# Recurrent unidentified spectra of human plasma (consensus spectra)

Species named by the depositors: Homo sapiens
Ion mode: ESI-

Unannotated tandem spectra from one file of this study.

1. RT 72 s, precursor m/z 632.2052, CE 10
632.203 100
290.087 3

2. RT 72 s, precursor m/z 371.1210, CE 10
186.060 5
185.057 100

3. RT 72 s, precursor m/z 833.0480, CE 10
642.022 4
641.018 40
449.995 8
448.991 100
191.018 33

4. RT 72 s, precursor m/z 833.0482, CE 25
449.995 8
448.991 100
344.981 10
191.018 10

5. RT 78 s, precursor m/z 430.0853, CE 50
128.035 100

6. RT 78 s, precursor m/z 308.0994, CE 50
129.038 4
128.035 100

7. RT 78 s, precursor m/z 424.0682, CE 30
424.066 6
296.028 8
295.025 100

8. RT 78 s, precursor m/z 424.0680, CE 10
424.067 100
295.025 2

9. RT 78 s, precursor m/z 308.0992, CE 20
129.038 4
128.035 100

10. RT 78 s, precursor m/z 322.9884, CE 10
322.987 23
78.918 100

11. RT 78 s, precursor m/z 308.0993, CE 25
128.035 100

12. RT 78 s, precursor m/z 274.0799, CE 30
129.038 4
128.035 100

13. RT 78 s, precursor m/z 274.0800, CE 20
129.038 4
128.035 100

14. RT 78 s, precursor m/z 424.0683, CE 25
424.067 26
296.028 8
295.025 100

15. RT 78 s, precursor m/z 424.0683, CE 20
424.067 100
296.028 6
295.025 85

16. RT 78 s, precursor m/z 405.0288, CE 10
405.028 56
192.023 5
191.019 100

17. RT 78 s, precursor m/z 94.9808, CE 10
94.980 100
79.957 5

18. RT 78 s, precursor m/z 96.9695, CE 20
96.969 23
78.959 100

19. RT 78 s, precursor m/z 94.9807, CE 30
94.981 60
79.957 100

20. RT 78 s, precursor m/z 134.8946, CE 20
134.894 100
99.925 1
89.024 5

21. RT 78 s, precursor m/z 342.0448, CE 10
342.044 24
252.088 5
213.002 8
192.023 6
191.020 100
180.067 7

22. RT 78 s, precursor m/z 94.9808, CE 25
94.980 100
79.957 78

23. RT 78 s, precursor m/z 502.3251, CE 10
502.323 100

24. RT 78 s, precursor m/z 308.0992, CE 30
129.038 4
128.035 100

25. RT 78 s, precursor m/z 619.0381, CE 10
428.013 9
427.010 100

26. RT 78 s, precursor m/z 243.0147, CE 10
243.015 86
207.038 17
186.059 7
185.056 100
162.838 6

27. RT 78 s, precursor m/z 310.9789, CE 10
310.979 10
192.023 5
191.019 100

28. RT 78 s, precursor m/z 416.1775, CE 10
416.177 100
398.166 4

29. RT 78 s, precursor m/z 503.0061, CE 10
406.033 13
405.029 100
311.049 6
191.019 11

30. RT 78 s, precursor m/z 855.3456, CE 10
439.164 10
438.160 83
417.181 12
416.178 100
